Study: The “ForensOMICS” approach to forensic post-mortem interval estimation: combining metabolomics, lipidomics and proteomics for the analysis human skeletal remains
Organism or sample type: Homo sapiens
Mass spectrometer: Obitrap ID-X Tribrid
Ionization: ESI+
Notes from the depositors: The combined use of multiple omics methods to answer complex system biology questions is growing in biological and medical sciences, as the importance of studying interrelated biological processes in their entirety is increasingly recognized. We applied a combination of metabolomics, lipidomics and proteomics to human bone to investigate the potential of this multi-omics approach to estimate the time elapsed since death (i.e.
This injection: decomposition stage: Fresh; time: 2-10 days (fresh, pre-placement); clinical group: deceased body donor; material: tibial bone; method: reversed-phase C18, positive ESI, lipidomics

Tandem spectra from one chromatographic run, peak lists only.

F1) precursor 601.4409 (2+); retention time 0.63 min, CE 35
large (20-100%) at m/z 133.086 / 173.458 / 177.112 / 417.263.
small (0-20%) at m/z 112.761 / 115.153 / 121.597 / 126.003 / 140.298 / 142.798 / 144.837 / 150.261 / 156.990 / 212.315 / 245.965 / 283.176 / 441.299 / 723.499 / 732.244 / 1094.474.

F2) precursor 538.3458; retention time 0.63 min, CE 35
large (20-100%) at m/z 87.044 / 89.060 / 91.009 / 133.086 / 147.075 / 157.843 / 252.891 / 282.205 / 283.264.

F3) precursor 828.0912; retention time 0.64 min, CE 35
large (20-100%) at m/z 89.060 / 128.113 / 172.206 / 233.833 / 257.293 / 367.130 / 430.778 / 446.998 / 697.735 / 700.455 / 757.762 / 823.049.

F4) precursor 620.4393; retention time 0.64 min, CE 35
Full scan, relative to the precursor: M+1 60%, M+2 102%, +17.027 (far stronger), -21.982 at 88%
large (20-100%) at m/z 89.060 / 133.086 / 603.413 / 620.443.
small (0-20%) at m/z 86.095 / 121.065 / 146.972 / 169.994 / 218.904 / 233.190 / 277.217 / 340.282 / 345.733 / 428.136 / 544.786.

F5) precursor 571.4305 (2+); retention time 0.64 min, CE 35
large (20-100%) at m/z 133.086 / 173.462 / 555.439.
small (0-20%) at m/z 110.653 / 112.727 / 118.310 / 121.571 / 139.363 / 140.023 / 177.113 / 179.866 / 228.891 / 348.700 / 368.824 / 371.230 / 400.936 / 405.904 / 573.366 / 649.391 / 747.518 / 845.776.

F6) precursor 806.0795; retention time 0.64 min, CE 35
large (20-100%) at m/z 89.060 / 89.967 / 95.000 / 96.930 / 98.994 / 111.888 / 133.086 / 135.839 / 177.788 / 183.821 / 277.869 / 300.171 / 659.316.

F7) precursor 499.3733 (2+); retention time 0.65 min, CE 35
large (20-100%) at m/z 173.457 / 173.466 / 294.879.
small (0-20%) at m/z 98.660 / 105.070 / 111.093 / 119.199 / 119.230 / 133.086 / 147.107 / 159.959 / 201.883 / 225.790 / 245.747 / 272.023 / 289.698 / 362.868 / 690.327 / 703.829 / 821.641 / 847.273.

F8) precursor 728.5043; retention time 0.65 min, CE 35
large (20-100%) at m/z 83.093 / 87.937 / 89.060 / 91.115 / 133.087 / 177.114 / 445.400 / 446.897 / 500.170 / 529.866 / 662.513.

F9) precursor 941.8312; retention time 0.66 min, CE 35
large (20-100%) at m/z 146.952 / 212.931 / 221.160 / 268.294 / 293.726 / 528.272 / 604.390 / 673.063 / 761.600.

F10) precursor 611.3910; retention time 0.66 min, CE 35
large (20-100%) at m/z 87.040 / 89.060 / 92.119 / 110.073 / 133.086 / 134.049 / 335.809 / 335.885 / 466.852.

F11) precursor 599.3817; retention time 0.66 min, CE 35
large (20-100%) at m/z 89.060 / 103.039 / 133.086 / 177.113 / 185.831 / 203.009 / 247.129 / 301.876 / 392.795 / 475.171 / 557.425 / 569.332.

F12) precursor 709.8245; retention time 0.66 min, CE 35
large (20-100%) at m/z 87.045 / 89.060 / 94.952 / 133.087 / 177.114 / 313.695 / 316.233 / 464.980 / 472.873 / 495.270 / 496.274 / 511.596 / 596.376 / 608.398 / 664.463.

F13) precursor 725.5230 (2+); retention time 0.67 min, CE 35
large (20-100%) at m/z 133.086 / 173.459.
small (0-20%) at m/z 131.433 / 133.664 / 134.090 / 136.267 / 143.397 / 149.387 / 154.585 / 177.112 / 226.906 / 232.544 / 261.682 / 266.334 / 1256.414.

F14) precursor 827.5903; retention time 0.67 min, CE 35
large (20-100%) at m/z 98.890 / 103.130 / 107.861 / 109.877 / 110.023 / 113.883 / 118.132 / 145.996 / 159.800 / 265.979 / 326.181 / 397.052 / 442.831 / 458.413.

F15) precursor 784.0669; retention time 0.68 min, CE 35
large (20-100%) at m/z 89.060 / 101.984 / 111.036 / 118.011 / 172.940 / 246.748 / 358.896 / 465.972 / 503.424 / 748.459.

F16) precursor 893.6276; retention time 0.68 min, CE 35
large (20-100%) at m/z 112.937 / 133.086 / 136.964 / 145.031 / 203.964 / 210.951 / 262.007 / 337.253 / 352.252 / 499.494 / 572.313.

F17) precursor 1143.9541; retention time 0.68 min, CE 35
large (20-100%) at m/z 130.095 / 205.817 / 218.048 / 253.254 / 824.782 / 986.196.

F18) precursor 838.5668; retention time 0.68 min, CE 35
large (20-100%) at m/z 98.903 / 103.073 / 116.154 / 149.961 / 152.849 / 199.208 / 373.832.

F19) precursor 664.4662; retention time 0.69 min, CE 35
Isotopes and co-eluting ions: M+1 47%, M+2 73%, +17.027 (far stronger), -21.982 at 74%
large (20-100%) at m/z 89.060 / 133.086 / 233.190 / 496.272 / 664.469.
small (0-20%) at m/z 98.853 / 100.970 / 120.834 / 255.720 / 277.217 / 282.897 / 328.084 / 356.412 / 383.141 / 440.208 / 488.112 / 552.334 / 608.397 / 641.789 / 647.437 / 656.556.

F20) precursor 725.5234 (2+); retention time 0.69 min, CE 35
large (20-100%) at m/z 133.086 / 147.341 / 147.350 / 147.361 / 147.370 / 173.454 / 173.463 / 260.032 / 311.616 / 471.458 / 618.910 / 809.490 / 1035.177.
small (0-20%) at m/z 147.380 / 189.389 / 196.189 / 245.011 / 245.069 / 258.950 / 264.024 / 265.506 / 574.208.

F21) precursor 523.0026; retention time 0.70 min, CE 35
large (20-100%) at m/z 82.069 / 89.060 / 177.112 / 192.905 / 294.993 / 441.652.

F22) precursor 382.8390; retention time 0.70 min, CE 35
large (20-100%) at m/z 164.921 / 173.456 / 173.466.
small (0-20%) at m/z 99.309 / 115.075 / 171.580 / 284.871.

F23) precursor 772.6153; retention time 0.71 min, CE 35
large (20-100%) at m/z 87.970 / 89.060 / 103.945 / 109.018 / 117.968 / 133.086 / 390.185 / 427.862 / 539.293.

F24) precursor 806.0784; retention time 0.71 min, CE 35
large (20-100%) at m/z 87.044 / 89.060 / 101.855 / 133.086 / 161.174 / 177.112 / 236.295 / 295.843 / 337.751 / 362.908 / 401.886 / 421.651 / 429.116 / 452.353 / 507.094.

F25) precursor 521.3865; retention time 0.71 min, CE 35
large (20-100%) at m/z 89.060 / 133.086 / 168.799 / 171.897 / 215.156 / 220.171 / 256.267 / 342.733.

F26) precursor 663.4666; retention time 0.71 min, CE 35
large (20-100%) at m/z 439.205 / 495.267 / 551.329 / 607.393 / 663.466.
small (0-20%) at m/z 135.061 / 136.136 / 176.190 / 215.229 / 261.886 / 311.365 / 327.079 / 383.142 / 487.522 / 657.850 / 660.059.

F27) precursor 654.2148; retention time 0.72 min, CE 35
large (20-100%) at m/z 89.060 / 103.084 / 123.026 / 163.934 / 166.151 / 275.002 / 311.294.

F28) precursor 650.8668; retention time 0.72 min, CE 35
large (20-100%) at m/z 82.891 / 87.044 / 89.060 / 112.110 / 133.086 / 148.000 / 188.222 / 221.139 / 256.795 / 259.709 / 287.303 / 295.346 / 465.379 / 486.207.

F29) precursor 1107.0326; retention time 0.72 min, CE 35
large (20-100%) at m/z 105.919 / 121.005 / 153.137 / 163.977 / 168.933 / 1062.291 / 1067.719.

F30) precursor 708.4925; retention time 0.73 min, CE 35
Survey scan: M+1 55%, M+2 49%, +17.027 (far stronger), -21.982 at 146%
large (20-100%) at m/z 89.060 / 133.087 / 227.202 / 327.081 / 383.145 / 439.207 / 495.272 / 607.400 / 663.461 / 708.500.
small (0-20%) at m/z 220.159 / 277.219 / 374.416 / 551.333 / 659.519 / 691.469.

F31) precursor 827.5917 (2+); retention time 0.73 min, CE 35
large (20-100%) at m/z 173.462.
small (0-20%) at m/z 173.453 / 176.856 / 212.240 / 227.041 / 273.296 / 345.838 / 371.764 / 602.806 / 685.557 / 1532.203.

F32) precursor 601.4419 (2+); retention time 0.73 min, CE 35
large (20-100%) at m/z 133.086 / 173.459.
small (0-20%) at m/z 115.347 / 118.518 / 119.561 / 133.379 / 146.119 / 160.874 / 177.112 / 207.588 / 210.178 / 262.376 / 279.693 / 291.015 / 296.747 / 380.146 / 552.336 / 643.063 / 707.236 / 722.761.

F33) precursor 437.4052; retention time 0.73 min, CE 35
large (20-100%) at m/z 78.913 / 79.088 / 137.978 / 164.921 / 172.831 / 227.994 / 352.145.

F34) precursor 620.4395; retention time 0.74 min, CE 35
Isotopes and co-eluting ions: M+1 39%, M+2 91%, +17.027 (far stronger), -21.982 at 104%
large (20-100%) at m/z 89.060 / 133.086 / 277.217 / 603.413 / 620.444.
small (0-20%) at m/z 97.118 / 224.135 / 227.027 / 365.279 / 381.317 / 414.733.

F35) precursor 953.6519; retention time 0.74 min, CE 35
large (20-100%) at m/z 107.980 / 113.110 / 118.913 / 120.114 / 124.027 / 141.066 / 214.926 / 331.156 / 399.892 / 571.760 / 586.605 / 739.724.

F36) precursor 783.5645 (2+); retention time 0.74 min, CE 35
large (20-100%) at m/z 133.086 / 147.332 / 147.343 / 147.352 / 147.362 / 147.372 / 173.456 / 173.466 / 204.610 / 279.272 / 696.089 / 756.329 / 1091.639 / 1282.615 / 1372.173 / 1522.045 / 1566.720.
small (0-20%) at m/z 147.381 / 186.935 / 194.961 / 195.992 / 450.524.

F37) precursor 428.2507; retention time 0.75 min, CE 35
large (20-100%) at m/z 89.059 / 103.876 / 162.986 / 169.207 / 191.091 / 315.805 / 346.292.

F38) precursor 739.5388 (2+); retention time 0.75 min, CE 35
large (20-100%) at m/z 173.457.
small (0-20%) at m/z 126.159 / 135.475 / 136.251 / 156.871 / 167.113 / 173.293 / 173.466 / 178.987 / 220.182 / 264.366 / 276.795 / 297.288 / 319.479 / 457.311 / 474.517 / 540.005 / 546.396 / 793.808 / 918.668 / 945.815 / 1124.646.

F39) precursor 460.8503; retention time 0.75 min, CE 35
large (20-100%) at m/z 75.961 / 133.087 / 217.206 / 339.087.

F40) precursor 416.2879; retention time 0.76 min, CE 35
large (20-100%) at m/z 83.109 / 89.060 / 104.004 / 235.747 / 371.230.

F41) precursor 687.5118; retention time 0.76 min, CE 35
large (20-100%) at m/z 89.060 / 113.852 / 120.134 / 133.086 / 242.088 / 381.861 / 531.524.

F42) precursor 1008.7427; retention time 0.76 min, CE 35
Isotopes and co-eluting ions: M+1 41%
large (20-100%) at m/z 120.971 / 126.857 / 133.086 / 136.058 / 139.062 / 219.051 / 250.877 / 251.971 / 260.718 / 262.269 / 562.075 / 696.673.

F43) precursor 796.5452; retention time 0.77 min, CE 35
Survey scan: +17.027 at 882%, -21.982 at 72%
large (20-100%) at m/z 227.201 / 314.919 / 796.550.
small (0-20%) at m/z 88.073 / 95.117 / 117.852 / 134.918 / 136.971 / 148.189 / 149.197 / 155.880 / 162.921 / 188.182 / 199.945 / 387.808 / 456.328 / 681.112.

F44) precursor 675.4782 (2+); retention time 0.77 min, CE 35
large (20-100%) at m/z 133.086 / 173.461.
small (0-20%) at m/z 120.852 / 126.739 / 133.077 / 150.959 / 207.213 / 236.520 / 247.819 / 338.986 / 352.412 / 468.105 / 479.662 / 512.606 / 565.714.

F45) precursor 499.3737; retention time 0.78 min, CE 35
large (20-100%) at m/z 73.073 / 83.942 / 89.060 / 103.038 / 105.070 / 133.086 / 160.030 / 164.921 / 278.068 / 284.181 / 294.879 / 362.867 / 431.373.

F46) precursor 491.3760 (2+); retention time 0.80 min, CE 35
large (20-100%) at m/z 133.086 / 173.462 / 288.922 / 356.851.
small (0-20%) at m/z 98.041 / 107.522 / 109.464 / 119.797 / 127.584 / 132.575 / 149.023 / 177.113 / 243.455 / 272.198 / 272.897 / 334.407 / 345.342 / 363.845 / 517.437 / 573.552 / 627.190 / 946.132.

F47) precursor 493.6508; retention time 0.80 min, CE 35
large (20-100%) at m/z 75.929 / 89.060 / 169.086 / 355.363.

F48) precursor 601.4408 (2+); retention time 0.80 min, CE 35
large (20-100%) at m/z 133.086 / 147.351 / 147.361 / 147.371 / 173.459.
small (0-20%) at m/z 122.164 / 123.605 / 139.506 / 139.784 / 147.341 / 147.399 / 154.939 / 177.112 / 247.713 / 389.817 / 395.713 / 417.261 / 507.243 / 585.452 / 602.989 / 950.912 / 1043.184.

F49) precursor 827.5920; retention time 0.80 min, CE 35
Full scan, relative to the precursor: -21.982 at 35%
large (20-100%) at m/z 90.112 / 114.125 / 127.076 / 128.015 / 181.170 / 236.106 / 303.164 / 317.125 / 377.985 / 402.857 / 538.144 / 566.322 / 607.565 / 621.016 / 718.477 / 722.270.

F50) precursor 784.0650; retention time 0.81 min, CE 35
large (20-100%) at m/z 89.060 / 101.886 / 106.901 / 206.116 / 319.807 / 329.171 / 608.822 / 634.518.

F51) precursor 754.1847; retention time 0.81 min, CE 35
large (20-100%) at m/z 88.982 / 89.060 / 100.097 / 102.860 / 109.919 / 133.086 / 150.142 / 223.131 / 223.833 / 326.274 / 374.342 / 412.106 / 519.549 / 554.645 / 554.701 / 658.009.

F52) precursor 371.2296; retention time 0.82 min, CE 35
large (20-100%) at m/z 89.060 / 90.977 / 101.060 / 111.999 / 114.965 / 129.055 / 133.086 / 147.065 / 165.091.

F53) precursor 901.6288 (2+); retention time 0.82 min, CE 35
large (20-100%) at m/z 173.455 / 173.464 / 603.534 / 1103.429 / 1141.292 / 1412.216.
small (0-20%) at m/z 153.128 / 177.289 / 222.631 / 231.257 / 302.572 / 442.096.

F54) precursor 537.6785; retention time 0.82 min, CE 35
large (20-100%) at m/z 89.060 / 90.030 / 101.081 / 105.946 / 133.086 / 251.146 / 402.775 / 446.442.

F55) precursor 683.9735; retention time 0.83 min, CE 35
large (20-100%) at m/z 89.060 / 94.977 / 101.060 / 111.901 / 153.074 / 290.062.

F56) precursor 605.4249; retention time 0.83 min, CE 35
large (20-100%) at m/z 605.426.
small (0-20%) at m/z 259.009 / 263.104 / 330.946 / 417.934 / 546.912.

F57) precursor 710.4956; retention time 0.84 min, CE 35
large (20-100%) at m/z 87.045 / 89.060 / 133.087 / 146.845 / 175.994 / 260.130.

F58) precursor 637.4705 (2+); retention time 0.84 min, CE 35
large (20-100%) at m/z 173.459.
small (0-20%) at m/z 115.117 / 118.589 / 127.595 / 129.308 / 132.218 / 133.086 / 134.677 / 150.842 / 155.941 / 206.184 / 211.975 / 355.358 / 490.532 / 527.164 / 571.909 / 776.862 / 926.375 / 1142.968 / 1193.033.

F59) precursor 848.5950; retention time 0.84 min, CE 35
large (20-100%) at m/z 89.060 / 93.127 / 95.074 / 111.042 / 127.137 / 144.160 / 154.157 / 192.957 / 196.007 / 228.844 / 264.906 / 281.350 / 311.095 / 315.818 / 512.383 / 542.839 / 557.646 / 569.573.

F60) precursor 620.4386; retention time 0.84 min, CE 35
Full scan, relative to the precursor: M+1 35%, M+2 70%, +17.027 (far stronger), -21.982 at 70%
large (20-100%) at m/z 89.060 / 133.086 / 277.217 / 603.413 / 620.444.
small (0-20%) at m/z 118.863 / 167.985 / 233.191 / 300.350 / 376.661 / 534.803 / 549.093.

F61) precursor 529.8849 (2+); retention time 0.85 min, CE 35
large (20-100%) at m/z 147.349 / 147.358 / 147.367 / 173.458.
small (0-20%) at m/z 118.372 / 128.071 / 133.086 / 144.817 / 147.329 / 147.338 / 147.378 / 164.323 / 202.184 / 223.482 / 263.009 / 279.392 / 293.085 / 336.393 / 407.131 / 495.154 / 693.278 / 905.128.

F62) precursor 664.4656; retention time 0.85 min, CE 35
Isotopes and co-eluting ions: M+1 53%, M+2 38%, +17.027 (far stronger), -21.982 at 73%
large (20-100%) at m/z 89.060 / 495.267 / 496.270 / 552.334 / 608.393 / 647.437 / 664.468.
small (0-20%) at m/z 112.074 / 133.087 / 133.930 / 145.099 / 169.011 / 205.763 / 339.237 / 357.767 / 447.489.

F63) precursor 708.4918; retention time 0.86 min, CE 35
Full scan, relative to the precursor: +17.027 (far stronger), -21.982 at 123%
large (20-100%) at m/z 89.060 / 133.087 / 327.081 / 383.144 / 439.209 / 495.272 / 607.398 / 663.461 / 708.502.
small (0-20%) at m/z 112.964 / 227.202 / 551.332.
